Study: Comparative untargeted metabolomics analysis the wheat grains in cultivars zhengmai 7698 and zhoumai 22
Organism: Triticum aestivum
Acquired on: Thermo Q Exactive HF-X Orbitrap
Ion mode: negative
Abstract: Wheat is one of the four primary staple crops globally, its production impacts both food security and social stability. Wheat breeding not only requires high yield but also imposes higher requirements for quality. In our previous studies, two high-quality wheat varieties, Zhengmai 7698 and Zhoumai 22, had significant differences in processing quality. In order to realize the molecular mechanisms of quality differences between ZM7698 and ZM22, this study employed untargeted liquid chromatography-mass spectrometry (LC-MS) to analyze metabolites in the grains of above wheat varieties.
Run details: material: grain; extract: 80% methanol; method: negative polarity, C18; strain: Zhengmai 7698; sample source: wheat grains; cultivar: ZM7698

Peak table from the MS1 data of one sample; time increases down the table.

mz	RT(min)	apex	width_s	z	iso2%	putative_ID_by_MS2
190.9280	0.51	3.9e7	2	1	6
121.0284	0.51	2.5e7	2	-	-
164.9265	0.51	1.7e7	3	-	-
146.9377	0.51	1.4e7	1	-	-
161.0447	0.51	1.2e7	5	1	-
207.0506	0.51	9.2e6	4	-	-
304.9142	0.52	4.5e7	2	1	2
134.8644	0.52	3.8e7	2	-	-
132.8668	0.52	3.4e7	2	-	-
136.8619	0.52	1.2e7	3	-	-
174.9554	0.52	1.9e8	3	1	1
242.9435	0.52	2.6e7	3	1	2
160.9760	0.52	1.8e7	3	-	-
112.9845	0.52	1.7e7	2	1	-
310.9312	0.52	1.1e7	3	1	2
372.9016	0.52	9.4e6	2	1	2
146.9603	0.52	1.1e7	3	1	-
178.9771	0.53	1.2e7	3	1	66
116.9274	0.54	3.1e7	4	-	-
134.8644	0.54	2.1e7	3	-	-
132.8668	0.54	1.9e7	3	-	-
235.9260	0.56	1.3e7	5	1	2
112.9845	0.60	1.4e7	2	-	-
112.9845	0.71	1.6e7	4	-	-
121.0284	0.73	2.6e7	15	-	-
112.9845	0.73	1.6e7	2	-	-
121.0284	0.79	2.5e7	1	-	-
112.9845	0.81	1.6e7	4	-	-
121.0284	0.85	2.5e7	9	1	-
112.9845	0.85	1.7e7	3	-	-
112.9845	0.92	1.7e7	2	-	-
112.9845	0.95	1.8e7	2	-	-
116.9274	0.97	1.0e7	6	-	-
134.8643	0.97	8.6e6	3	-	-
121.0284	0.97	2.5e7	7	-	-
112.9845	1.04	1.7e7	2	-	-
130.9826	1.09	9.5e6	2	-	-
226.9657	1.11	1.2e7	8	-	-
148.9488	1.11	9.7e6	6	1	46
158.9777	1.13	2.4e8	4	1	15
130.9825	1.14	3.4e7	5	1	15
244.9638	1.14	8.6e6	5	1	55
272.9590	1.15	2.1e8	5	1	27
386.9394	1.15	4.6e7	4	-	-
307.9071	1.15	2.9e7	5	-	-
387.9406	1.15	2.1e7	4	-	-
388.9368	1.15	2.0e7	4	1	13
306.9092	1.15	1.5e7	5	-	-
262.9301	1.15	1.1e7	5	1	61
421.8879	1.15	1.1e7	5	-	-
500.9198	1.15	9.6e6	4	-	-
308.9056	1.15	8.5e6	5	-	-
288.9365	1.16	3.2e7	5	1	14
402.9167	1.16	1.7e7	4	1	27
193.9261	1.16	9.3e6	7	1	-
121.0283	1.19	1.8e7	10	-	-
440.8819	1.19	1.1e7	2	-	-
178.9771	1.19	9.6e6	2	-	-
326.9014	1.20	2.4e7	3	1	28
242.9397	1.20	2.1e7	2	1	21
394.8887	1.20	8.9e6	2	1	26
410.8628	1.21	2.8e7	2	1	35
112.9844	1.21	1.4e7	5	-	-
364.8697	1.22	1.6e7	3	1	20
448.8313	1.22	1.2e7	3	1	28
280.9084	1.22	1.1e7	4	1	15
128.9584	1.23	1.4e8	3	1	8
380.8438	1.23	7.6e7	3	1	28
296.8823	1.23	7.2e7	3	1	22
464.8051	1.23	5.1e7	3	1	36
548.7668	1.23	4.7e7	3	1	47
632.7284	1.23	3.7e7	3	1	54
716.6900	1.23	3.2e7	2	1	59
800.6515	1.23	2.7e7	2	1	67
884.6126	1.23	1.9e7	2	1	85
212.9205	1.23	1.6e7	3	-	-
532.7927	1.23	1.4e7	3	1	36
616.7543	1.23	1.3e7	3	1	45
968.5735	1.23	1.2e7	2	1	82
700.7161	1.23	1.1e7	3	1	56
784.6776	1.23	1.0e7	3	1	67
868.6389	1.23	8.8e6	3	1	68
471.0761	1.25	4.1e7	2	1	8
370.8151	1.25	1.2e7	2	-	-
286.8537	1.25	1.1e7	2	-	-
538.7382	1.25	8.5e6	2	-	-
387.1148	1.26	7.2e7	3	1	4
173.1037	1.26	2.3e7	4	1	-	C6H13N4O2-
215.0073	1.26	2.0e7	2	-	-
118.9296	1.26	1.4e7	2	-	-
204.9783	1.26	2.8e7	3	1	40
473.1626	1.26	1.4e7	3	1	-
154.0613	1.26	1.4e7	6	1	-
461.0475	1.26	1.2e7	2	1	40
131.0452	1.27	3.0e8	3	1	1
108.9008	1.27	3.4e7	3	-	-
113.0345	1.27	3.2e7	3	1	-
110.8978	1.27	3.1e7	3	-	-
114.0185	1.27	1.8e7	3	1	-
332.6971	1.27	1.4e7	2	-	-
334.6943	1.27	1.0e7	2	-	-
451.0183	1.28	4.1e7	3	1	71
524.9508	1.28	1.2e7	3	1	110
333.0594	1.29	5.1e7	7	1	3
160.8411	1.29	4.7e7	3	1	95
145.0608	1.29	1.7e7	4	1	-
164.8352	1.29	1.3e7	3	1	12
170.9013	1.29	1.1e7	4	-	-
218.0350	1.29	1.0e7	3	-	-
132.0291	1.30	2.2e8	3	1	1
197.8074	1.30	9.2e7	3	1	49
195.8104	1.30	7.5e7	3	-	-
168.0421	1.30	3.4e7	3	1	-
214.0481	1.30	3.4e7	4	1	-	C5H13NO6P-
305.0644	1.30	3.3e7	3	1	33
241.0926	1.30	1.6e7	3	1	-
253.0563	1.30	1.5e7	4	1	-
201.8015	1.30	9.5e6	3	-	-
242.0796	1.31	2.9e8	3	1	1
146.0448	1.31	2.5e8	2	1	1
165.0395	1.31	2.3e8	2	1	4	C5H9O6-
245.0429	1.31	1.1e8	3	1	2
292.0722	1.31	6.3e7	3	1	31
354.0724	1.31	2.1e7	2	1	-
275.0539	1.31	1.9e7	4	1	33
421.0753	1.31	1.5e7	4	1	-
195.0504	1.32	3.5e8	3	1	1
217.0479	1.32	2.7e8	3	1	33
168.0327	1.32	1.2e8	2	1	5
209.0297	1.32	1.0e8	2	1	-	Mucic acid, C6H10O8 [M-H]-
181.0710	1.32	9.3e7	3	1	-
215.0323	1.32	5.8e7	4	1	30
187.0372	1.32	3.8e7	2	1	31
128.0342	1.32	3.4e7	2	1	-
207.0504	1.32	2.4e7	5	1	-
152.9948	1.32	2.1e7	3	-	-
302.1009	1.32	1.9e7	3	1	-
193.0347	1.32	1.4e7	3	-	-
583.1280	1.32	1.3e7	4	1	-
168.9803	1.32	1.2e7	4	-	-
218.0255	1.32	1.2e7	2	-	-
225.0612	1.32	1.0e7	4	1	-
165.0395	1.33	6.0e8	2	1	1	C5H9O6-
239.0770	1.33	1.2e8	3	1	1
451.1223	1.33	4.1e7	2	1	27
357.1038	1.33	1.8e7	4	1	-	Lactobionic acid, C12H22O12 [M-H]-
606.0744	1.33	1.5e7	2	-	-
152.0474	1.33	1.4e7	2	-	-
613.0713	1.33	1.4e7	1	-	-
634.1888	1.33	1.4e7	3	1	-
162.0762	1.33	1.0e7	3	-	-
237.0613	1.33	9.5e6	4	-	-
227.0769	1.33	9.3e6	4	-	-	C7H15O8-
615.0677	1.33	9.0e6	1	-	-
223.0455	1.34	6.8e7	8	1	-	C7H11O8-
439.0858	1.34	4.9e7	7	1	3
157.0357	1.34	3.3e7	3	-	-
151.0602	1.34	2.6e7	5	1	-
135.0288	1.34	2.6e7	5	1	-
197.0659	1.34	1.3e7	8	-	-
474.1464	1.34	1.1e7	2	-	-
221.0659	1.34	1.0e7	15	-	-
415.1456	1.34	8.8e6	9	-	-
377.0855	1.34	1.5e9	6	1	32
703.1894	1.34	3.4e7	9	1	8
488.1621	1.34	3.0e7	2	1	-
507.1564	1.34	2.9e7	3	1	-
404.1043	1.34	2.3e7	7	1	-
650.2151	1.34	2.2e7	8	1	-
473.1624	1.34	1.8e7	3	1	-
115.0024	1.34	1.3e7	1	-	-
635.2157	1.34	1.3e7	12	-	-
669.2102	1.34	9.9e6	8	1	-
539.1385	1.35	1.2e9	9	1	34
661.2061	1.35	9.4e6	4	-	-
209.0661	1.37	1.5e8	8	-	-
267.0720	1.37	9.9e7	11	1	1
701.1914	1.37	9.7e7	10	1	-
179.0553	1.37	3.6e7	9	1	-
609.1887	1.37	3.1e7	9	1	8
719.2019	1.37	2.4e7	8	1	38
281.0876	1.37	2.1e7	11	-	-
543.1405	1.37	2.1e7	9	1	-
881.2547	1.37	1.9e7	11	1	-
236.0772	1.37	1.4e7	9	1	-	C8H14NO7-
477.1475	1.37	8.5e6	8	-	-
191.0190	1.38	7.8e8	8	1	1
133.0131	1.38	6.6e8	13	1	1
1043.3073	1.38	4.1e7	9	1	49
661.1755	1.38	2.9e7	9	1	36
129.0181	1.38	1.5e7	4	-	-
149.0445	1.38	1.1e7	9	-	-
111.0075	1.39	4.8e7	7	1	-
115.0024	1.39	4.4e7	4	-	-
173.0083	1.39	2.2e7	7	-	-
1053.3364	1.39	1.9e7	5	1	24
341.1087	1.40	1.3e9	13	1	3
549.1672	1.40	9.0e8	10	1	5
387.1143	1.40	7.1e8	12	1	4
306.0764	1.40	8.0e7	14	-	-
475.1302	1.40	5.5e7	12	1	-
771.2413	1.40	4.1e7	10	1	15
891.2837	1.40	2.1e7	5	1	12
346.0555	1.40	1.6e7	12	-	-
729.2316	1.40	1.5e7	5	1	-
210.0694	1.40	1.3e7	8	1	-
503.1618	1.41	1.5e9	12	1	5
1007.3307	1.41	3.4e8	9	1	15
845.2781	1.41	2.7e8	12	1	12
683.2252	1.41	2.2e8	11	1	9
711.2203	1.41	8.1e7	9	1	29
637.1833	1.41	4.9e7	17	1	13
671.2045	1.41	2.0e7	6	1	8
445.1196	1.41	1.3e7	6	1	-
147.0288	1.41	1.1e7	9	-	-
111.9259	1.41	1.0e7	9	-	-
323.0285	1.41	1.0e7	21	-	-
655.2091	1.41	9.7e6	9	-	-
623.2040	1.41	9.2e6	12	-	-
607.1713	1.41	8.7e6	15	1	-
665.2148	1.42	1.6e8	11	1	9
625.1985	1.42	7.5e7	10	1	9
1169.3831	1.42	5.7e7	9	1	22
827.2678	1.42	2.2e7	10	1	17
129.0181	1.42	1.6e7	5	-	-
989.3199	1.42	1.5e7	10	1	20
1129.3667	1.42	1.3e7	9	1	23
1151.3725	1.42	1.1e7	8	1	22
1331.4348	1.42	8.6e6	8	1	31
632.2044	1.43	1.3e7	6	1	-
470.1511	1.43	1.3e7	5	-	-
591.1778	1.43	1.3e7	11	1	-
566.1573	1.43	1.2e7	11	1	-
341.0895	1.43	1.2e7	13	-	-
603.1780	1.43	9.2e6	11	-	-
429.1247	1.44	1.2e7	11	1	-
307.0801	1.44	9.5e6	12	-	-
341.0846	1.45	1.0e7	12	-	-
115.0027	1.49	2.7e7	3	-	-
431.1405	1.55	1.2e7	10	1	-
601.1373	1.55	5.7e7	19	1	-
593.1937	1.55	1.0e7	9	1	-
659.1656	1.56	1.3e7	16	1	-
121.0283	1.58	1.9e7	10	-	-
571.1494	1.59	1.1e7	16	-	-
617.1549	1.60	1.5e7	19	1	5
134.0165	1.75	1.5e7	5	-	-
346.0557	1.81	2.6e7	7	1	2	C10H13N5O7P-
665.2153	1.88	4.3e7	6	1	7
711.2207	1.88	2.7e7	6	1	9
115.0025	1.91	1.4e7	6	-	-
121.0283	1.94	1.9e7	9	-	-
115.0025	1.94	1.6e7	7	-	-
147.0289	1.98	9.8e6	5	-	-
306.0765	2.02	1.7e8	8	1	4
328.0585	2.02	3.3e7	8	1	4
272.0889	2.02	1.0e7	8	1	2	C10H14N3O6-
111.0076	2.08	1.3e7	7	-	-
128.0342	2.08	9.1e6	7	-	-
147.0289	2.09	1.2e7	10	1	-
111.0076	2.12	1.5e7	2	-	-
112.9846	2.14	1.4e7	2	-	-
111.0076	2.15	1.8e7	2	-	-
111.0076	2.23	2.7e7	6	1	-
129.0182	2.23	9.0e6	7	-	-
191.0190	2.24	4.5e8	11	1	1
405.0287	2.24	1.3e7	7	1	4
129.0182	2.26	9.0e6	11	1	-
173.0084	2.28	1.6e7	15	1	-
112.9847	2.30	1.3e7	2	-	-
128.0342	2.35	2.5e7	10	-	-
112.9845	2.37	1.5e7	8	-	-
115.0026	2.43	9.8e6	9	-	-
243.0622	2.46	1.4e7	12	1	2
112.9845	2.49	1.4e7	4	-	-
112.9845	2.51	1.4e7	6	-	-
115.0026	2.59	1.6e7	10	1	1
112.9845	2.68	1.4e7	6	-	-
112.9845	2.71	1.4e7	2	-	-
142.0500	2.78	1.1e7	17	-	-
117.0182	2.82	2.9e7	31	1	1
112.9845	3.08	1.5e7	5	-	-
121.0284	3.11	2.2e7	74	-	-
112.9845	3.17	1.5e7	2	-	-
112.9845	3.20	1.5e7	1	-	-
112.9845	3.25	1.5e7	2	-	-
112.9845	3.29	1.5e7	3	-	-
112.9845	3.39	1.5e7	4	-	-
112.9845	3.49	1.5e7	5	-	-
134.0462	3.54	9.9e6	9	1	-
112.9845	3.56	1.5e7	3	-	-
112.9845	3.60	1.5e7	5	-	-
112.9845	3.73	1.6e7	4	-	-
112.9845	3.85	1.5e7	2	-	-
112.9845	3.88	1.5e7	3	-	-
112.9845	3.98	1.5e7	5	-	-
121.0284	4.00	2.1e7	3	-	-
112.9845	4.01	1.5e7	1	-	-
112.9845	4.05	1.5e7	3	-	-
112.9845	4.07	1.5e7	2	-	-
121.0284	4.15	2.1e7	19	-	-
112.9845	4.19	1.6e7	6	-	-
112.9845	4.22	1.6e7	4	-	-
112.9845	4.31	1.6e7	4	-	-
112.9845	4.34	1.7e7	4	-	-
121.0284	4.40	2.0e7	3	-	-
121.0284	4.41	2.1e7	2	-	-
112.9845	4.41	1.8e7	2	-	-
121.0284	4.50	2.0e7	15	-	-
112.9845	4.53	1.9e7	7	-	-
266.0896	4.63	1.1e7	5	1	-
595.1885	4.69	2.5e7	5	1	7
144.0445	4.71	1.1e7	3	1	-
787.2517	4.76	1.1e7	7	1	12
625.1988	4.77	8.8e8	5	1	8
671.2043	4.77	2.4e8	4	1	8
693.1860	4.77	1.1e8	5	1	8
661.1755	4.77	5.4e7	5	1	36
1251.4029	4.77	2.2e7	4	1	24
485.1510	4.77	1.5e7	5	1	-
739.1920	4.77	1.4e7	5	1	7
761.1735	4.77	1.2e7	6	1	7
647.1800	4.77	1.2e7	6	1	10
121.0283	4.79	1.7e7	3	-	-
655.2096	4.80	1.3e8	4	1	7
463.1457	4.80	3.6e7	6	1	5
701.2148	4.80	2.3e7	4	1	9
723.1978	4.81	1.7e7	4	1	8
309.1119	4.82	1.8e7	5	1	4
372.0937	4.87	1.9e7	5	1	3
174.9554	4.89	2.0e7	176	-	-
295.1035	4.91	3.9e7	5	1	2
241.0829	4.91	2.8e7	5	1	2
287.0887	4.91	1.9e7	5	1	2
112.9844	4.92	2.5e7	23	1	-
112.9845	4.95	2.4e7	2	-	-
121.0284	4.96	1.7e7	10	-	-
261.0076	4.97	1.3e7	5	1	4
112.9845	5.00	2.4e7	5	-	-
164.0709	5.01	1.9e7	7	1	-	C9H11NO2 [M-H]-
232.0590	5.01	1.1e7	6	1	-	C9H11NO2 [M-H+HCOONa]-
472.1595	5.02	1.2e7	4	1	4
131.0339	5.04	1.0e7	5	-	-
607.1889	5.06	3.4e7	7	1	7
380.1565	5.06	2.8e7	5	1	3
218.1031	5.07	1.1e8	8	1	1
131.0339	5.07	1.4e7	4	1	-
286.0910	5.08	1.6e7	8	1	-
279.1086	5.10	1.5e7	8	1	-	C11H19O8-
425.0764	5.11	3.2e7	5	1	8
381.1407	5.11	1.0e7	6	1	-	C15H25O11-
359.0987	5.12	1.1e7	5	1	-	C15H19O10-
112.9845	5.13	2.3e7	8	-	-
537.3087	5.13	1.3e7	5	1	6
341.0913	5.14	1.2e7	7	1	-
553.1779	5.16	1.5e7	5	1	5
504.1365	5.17	3.4e7	5	1	5	C20H26NO14-
203.0559	5.19	1.4e7	7	1	-	C8H11O6-
401.1091	5.20	1.1e7	8	1	-
387.0935	5.21	1.3e7	5	1	-
439.0859	5.23	2.8e7	5	1	4
313.0930	5.23	1.2e7	5	1	7
203.0821	5.24	2.5e8	5	1	1
417.1041	5.24	1.4e8	5	1	4
271.0701	5.24	9.0e7	6	1	1	C12H12N2NaO4-
429.1545	5.24	6.5e7	4	1	27
116.0494	5.24	3.1e7	5	1	-
225.0643	5.24	2.0e7	6	1	-
447.1145	5.24	1.7e7	5	1	6	C18H14F3N8O3-
142.0652	5.24	1.1e7	5	1	-
339.0575	5.24	9.8e6	8	1	-
497.1425	5.24	8.7e6	5	1	13
537.1827	5.26	1.3e7	6	1	6
323.1349	5.27	1.1e8	5	1	2
158.0814	5.27	1.7e7	5	1	-
391.1240	5.27	1.4e7	5	1	-
395.1560	5.27	9.1e6	6	1	-
137.0234	5.28	1.6e7	9	1	-
145.0497	5.28	1.3e7	6	1	-
491.1773	5.28	8.9e6	5	1	-
337.1142	5.29	9.0e6	5	1	-
138.0550	5.32	1.9e7	5	1	-
563.1411	5.33	2.7e8	5	1	6
269.1032	5.33	3.9e7	6	1	2
455.1773	5.33	1.4e7	8	1	-
631.1287	5.34	1.8e7	5	1	7
593.1518	5.35	1.5e7	6	1	7
769.1993	5.36	2.2e7	5	1	12
382.1146	5.36	1.6e7	5	1	-	C17H20NO9-
153.0184	5.37	2.2e7	2	1	-
433.1353	5.38	1.3e7	5	1	-
739.1890	5.39	2.2e7	5	1	11
425.1670	5.40	8.6e6	5	1	-
323.1349	5.42	1.4e8	5	1	2
349.1142	5.42	6.7e7	5	1	3
535.1825	5.42	2.3e7	6	1	-
533.1304	5.42	1.6e7	5	1	-
565.1930	5.42	1.6e7	5	1	6
391.1228	5.42	1.4e7	4	1	-
403.1611	5.43	1.7e7	5	1	-
